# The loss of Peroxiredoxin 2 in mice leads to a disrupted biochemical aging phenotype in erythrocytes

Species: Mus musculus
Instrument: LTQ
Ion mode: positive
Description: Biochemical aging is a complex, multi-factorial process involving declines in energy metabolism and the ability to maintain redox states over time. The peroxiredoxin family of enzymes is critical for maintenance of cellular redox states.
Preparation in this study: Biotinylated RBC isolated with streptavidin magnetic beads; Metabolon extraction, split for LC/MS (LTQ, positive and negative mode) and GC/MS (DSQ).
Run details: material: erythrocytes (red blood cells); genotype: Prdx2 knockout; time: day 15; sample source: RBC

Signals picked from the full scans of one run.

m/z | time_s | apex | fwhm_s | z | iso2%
386.3 | 220 | 4.5e4 | 2 | 1 | -
362.4 | 220 | 1.2e4 | 3 | - | -
162.1 | 220 | 2.8e4 | 22 | - | -
336.2 | 220 | 1.4e4 | 7 | - | -
389.5 | 220 | 1.1e4 | 2 | - | -
388.7 | 220 | 9.9e3 | 3 | - | -
411.5 | 220 | 5.8e4 | 5 | - | -
410.3 | 220 | 3.5e4 | 3 | - | -
806.1 | 221 | 9.7e3 | 6 | 1 | -
411.1 | 222 | 5.8e4 | 35 | - | -
361.1 | 222 | 1.1e4 | 5 | - | -
128.2 | 222 | 7.3e4 | 2 | - | -
164.1 | 222 | 6.9e4 | 65 | - | -
116.1 | 222 | 5.9e4 | 2 | - | -
131.2 | 222 | 5.5e4 | 2 | - | -
143.2 | 222 | 5.3e4 | 8 | - | -
140.2 | 222 | 4.8e4 | 2 | - | -
104.2 | 222 | 4.3e4 | 7 | - | -
145.1 | 222 | 4.1e4 | 2 | - | -
141.2 | 222 | 3.7e4 | 2 | - | -
159.1 | 222 | 3.6e4 | 23 | - | -
144.2 | 222 | 3.2e4 | 5 | - | -
142.2 | 222 | 3.1e4 | 2 | - | -
112.1 | 222 | 2.8e4 | 2 | - | -
132.2 | 222 | 2.7e4 | 10 | - | -
113.1 | 222 | 2.7e4 | 2 | - | -
126.2 | 222 | 2.6e4 | 2 | - | -
138.2 | 222 | 2.4e4 | 12 | - | -
118.2 | 222 | 2.4e4 | 15 | - | -
156.2 | 222 | 2.4e4 | 2 | - | -
105.1 | 222 | 2.2e4 | 38 | - | -
117.1 | 222 | 2.1e4 | 2 | - | -
111.2 | 222 | 2.0e4 | 2 | - | -
125.2 | 222 | 1.9e4 | 7 | - | -
286.2 | 222 | 1.7e4 | 2 | - | -
110.2 | 222 | 1.7e4 | 2 | - | -
365.1 | 222 | 1.6e4 | 2 | - | -
360.1 | 222 | 1.5e4 | 3 | - | -
261.1 | 222 | 1.5e4 | 7 | - | -
336.8 | 222 | 1.3e4 | 5 | - | -
431.3 | 222 | 1.2e4 | 2 | - | -
452.9 | 222 | 1.0e4 | 2 | - | -
176.1 | 223 | 4.0e4 | 17 | - | -
121.2 | 223 | 2.3e4 | 21 | - | -
401.3 | 223 | 5.2e4 | 2 | - | -
319.0 | 223 | 3.9e4 | 2 | 1 | -
810.4 | 223 | 1.6e4 | 5 | - | -
393.0 | 223 | 2.0e4 | 3 | - | -
400.3 | 223 | 1.2e4 | 7 | - | -
120.1 | 223 | 1.1e4 | 10 | - | -
462.1 | 223 | 1.0e4 | 2 | - | -
409.8 | 224 | 2.2e4 | 4 | - | -
345.3 | 224 | 1.2e4 | 4 | - | -
362.0 | 224 | 1.0e4 | 3 | - | -
333.1 | 225 | 1.2e4 | 2 | - | -
160.2 | 226 | 2.9e4 | 16 | - | -
336.4 | 226 | 1.4e4 | 9 | - | -
240.1 | 226 | 4.2e4 | 2 | - | -
423.3 | 227 | 5.0e4 | 2 | - | -
321.2 | 227 | 4.2e4 | 2 | - | -
267.1 | 227 | 1.7e4 | 12 | - | -
414.8 | 227 | 1.5e4 | 2 | - | -
407.7 | 227 | 1.5e4 | 3 | - | -
416.1 | 227 | 1.4e4 | 5 | - | -
422.0 | 227 | 1.3e4 | 2 | - | -
453.4 | 227 | 1.3e4 | 3 | - | -
805.6 | 227 | 1.2e4 | 3 | - | -
326.3 | 227 | 1.2e4 | 5 | - | -
430.3 | 227 | 5.8e4 | 3 | - | -
299.9 | 227 | 4.9e4 | 2 | - | -
315.3 | 227 | 4.4e4 | 2 | - | -
297.2 | 227 | 2.9e4 | 7 | - | -
283.1 | 227 | 2.0e4 | 3 | - | -
313.9 | 227 | 2.0e4 | 4 | - | -
292.0 | 227 | 1.9e4 | 3 | - | -
320.2 | 227 | 1.4e4 | 4 | - | -
363.2 | 227 | 1.4e4 | 2 | - | -
250.1 | 227 | 1.3e4 | 5 | - | -
406.2 | 227 | 1.1e4 | 3 | - | -
312.7 | 227 | 5.2e4 | 3 | - | -
410.1 | 227 | 2.7e4 | 7 | - | -
413.0 | 227 | 2.5e4 | 6 | - | -
409.1 | 227 | 2.2e4 | 15 | - | -
289.9 | 227 | 1.8e4 | 3 | - | -
282.1 | 227 | 1.6e4 | 6 | - | -
291.0 | 227 | 1.5e4 | 3 | - | -
302.0 | 227 | 1.5e4 | 5 | - | -
266.0 | 227 | 1.4e4 | 8 | - | -
399.3 | 227 | 1.3e4 | 3 | - | -
507.7 | 227 | 1.1e4 | 1 | - | -
566.7 | 227 | 1.0e4 | 2 | - | -
338.5 | 227 | 9.9e3 | 2 | - | -
163.1 | 228 | 4.3e4 | 22 | - | -
284.0 | 228 | 2.4e4 | 3 | - | -
281.1 | 228 | 1.9e4 | 4 | - | -
294.0 | 228 | 1.9e4 | 5 | - | -
462.2 | 228 | 1.6e4 | 2 | 1 | -
346.2 | 228 | 1.5e4 | 4 | - | -
293.0 | 228 | 1.4e4 | 5 | - | -
428.8 | 228 | 1.0e4 | 3 | - | -
101.2 | 228 | 6.9e4 | 3 | - | -
411.9 | 228 | 5.2e4 | 5 | - | -
345.2 | 228 | 1.6e4 | 2 | - | -
347.0 | 228 | 9.9e3 | 4 | - | -
376.0 | 229 | 5.6e4 | 2 | - | -
361.2 | 229 | 5.0e4 | 2 | 1 | -
383.3 | 229 | 4.2e4 | 2 | - | -
360.2 | 229 | 3.7e4 | 2 | - | -
810.9 | 229 | 2.8e4 | 8 | - | -
382.2 | 229 | 2.6e4 | 2 | - | -
359.3 | 229 | 2.4e4 | 2 | - | -
381.1 | 229 | 2.0e4 | 2 | - | -
475.8 | 229 | 9.8e3 | 5 | - | -
259.1 | 229 | 5.1e4 | 2 | - | -
384.2 | 229 | 2.4e4 | 2 | - | -
805.4 | 229 | 1.5e4 | 10 | - | -
319.0 | 230 | 2.9e4 | 2 | - | -
237.1 | 230 | 2.1e4 | 4 | - | -
446.0 | 230 | 1.5e4 | 2 | - | -
436.7 | 230 | 1.4e4 | 3 | - | -
434.2 | 230 | 1.1e4 | 2 | - | -
445.2 | 230 | 3.1e4 | 2 | - | -
312.1 | 230 | 1.5e4 | 9 | - | -
454.9 | 230 | 1.2e4 | 2 | 1 | -
261.2 | 230 | 1.2e4 | 7 | - | -
452.4 | 230 | 4.5e4 | 2 | - | -
392.1 | 230 | 2.5e4 | 3 | - | -
393.2 | 230 | 2.1e4 | 2 | - | -
375.1 | 230 | 1.7e4 | 4 | - | -
398.2 | 230 | 1.3e4 | 2 | - | -
428.1 | 230 | 1.0e4 | 3 | - | -
453.8 | 231 | 1.7e4 | 8 | - | -
311.1 | 231 | 1.1e4 | 11 | - | -
462.1 | 232 | 1.5e4 | 2 | - | -
458.1 | 232 | 1.1e4 | 3 | - | -
119.1 | 233 | 2.6e4 | 40 | - | -
412.5 | 233 | 1.8e4 | 5 | - | -
408.1 | 233 | 9.9e3 | 4 | - | -
467.2 | 233 | 3.1e4 | 2 | 1 | -
474.3 | 233 | 4.1e4 | 2 | 1 | -
810.7 | 233 | 2.8e4 | 3 | - | -
408.7 | 233 | 1.6e4 | 5 | - | -
476.7 | 233 | 1.0e4 | 4 | - | -
465.9 | 233 | 1.0e4 | 3 | - | -
319.0 | 234 | 2.2e4 | 2 | - | -
804.4 | 234 | 1.1e4 | 5 | - | -
306.9 | 234 | 1.1e4 | 5 | - | -
313.9 | 234 | 1.2e4 | 5 | - | -
410.5 | 234 | 4.6e4 | 6 | - | -
854.6 | 234 | 1.3e4 | 2 | - | -
317.2 | 235 | 1.8e4 | 7 | - | -
333.2 | 235 | 1.3e4 | 4 | - | -
351.2 | 235 | 1.1e4 | 3 | - | -
103.2 | 235 | 4.9e4 | 133 | - | -
189.1 | 235 | 4.9e4 | 3 | - | -
211.1 | 235 | 4.1e4 | 3 | - | -
409.3 | 235 | 2.1e4 | 6 | - | -
370.2 | 235 | 1.3e4 | 4 | - | -
356.2 | 235 | 1.3e4 | 2 | - | -
306.2 | 235 | 1.2e4 | 3 | - | -
242.1 | 236 | 2.6e4 | 3 | - | -
489.3 | 236 | 2.0e4 | 2 | 1 | -
264.0 | 236 | 1.7e4 | 3 | - | -
496.4 | 236 | 2.9e4 | 1 | 1 | -
498.7 | 236 | 1.2e4 | 2 | - | -
487.8 | 236 | 1.2e4 | 3 | - | -
305.1 | 237 | 1.7e4 | 5 | - | -
403.2 | 237 | 1.4e4 | 3 | - | -
611.9 | 237 | 1.0e4 | 2 | 1 | -
303.1 | 237 | 6.3e4 | 2 | - | -
326.3 | 237 | 3.4e4 | 2 | - | -
401.2 | 237 | 3.3e4 | 3 | - | -
323.2 | 237 | 3.2e4 | 5 | - | -
304.1 | 237 | 2.9e4 | 3 | - | -
402.2 | 237 | 2.6e4 | 3 | - | -
387.2 | 237 | 2.2e4 | 2 | - | -
399.3 | 237 | 1.9e4 | 3 | - | -
604.8 | 237 | 1.8e4 | 1 | 1 | -
406.1 | 237 | 1.7e4 | 2 | - | -
404.1 | 237 | 1.7e4 | 2 | - | -
405.2 | 237 | 1.5e4 | 2 | - | -
388.2 | 237 | 1.3e4 | 2 | - | -
718.1 | 237 | 1.3e4 | 2 | - | -
337.0 | 237 | 1.2e4 | 10 | - | -
318.0 | 238 | 7.0e4 | 3 | - | -
410.3 | 238 | 3.6e4 | 18 | - | -
300.1 | 238 | 3.0e4 | 2 | - | -
624.9 | 238 | 2.1e4 | 2 | - | -
413.3 | 238 | 1.8e4 | 9 | - | -
400.2 | 238 | 1.4e4 | 2 | - | -
263.1 | 238 | 1.2e4 | 14 | - | -
386.3 | 238 | 1.1e4 | 4 | - | -
194.3 | 238 | 6.5e4 | 12 | - | -
317.5 | 238 | 2.5e4 | 3 | - | -
453.4 | 238 | 1.0e4 | 10 | - | -
190.1 | 238 | 6.7e4 | 4 | - | -
222.0 | 238 | 4.9e4 | 2 | - | -
411.9 | 238 | 4.8e4 | 6 | - | -
227.1 | 238 | 4.5e4 | 4 | - | -
191.1 | 238 | 3.0e4 | 74 | - | -
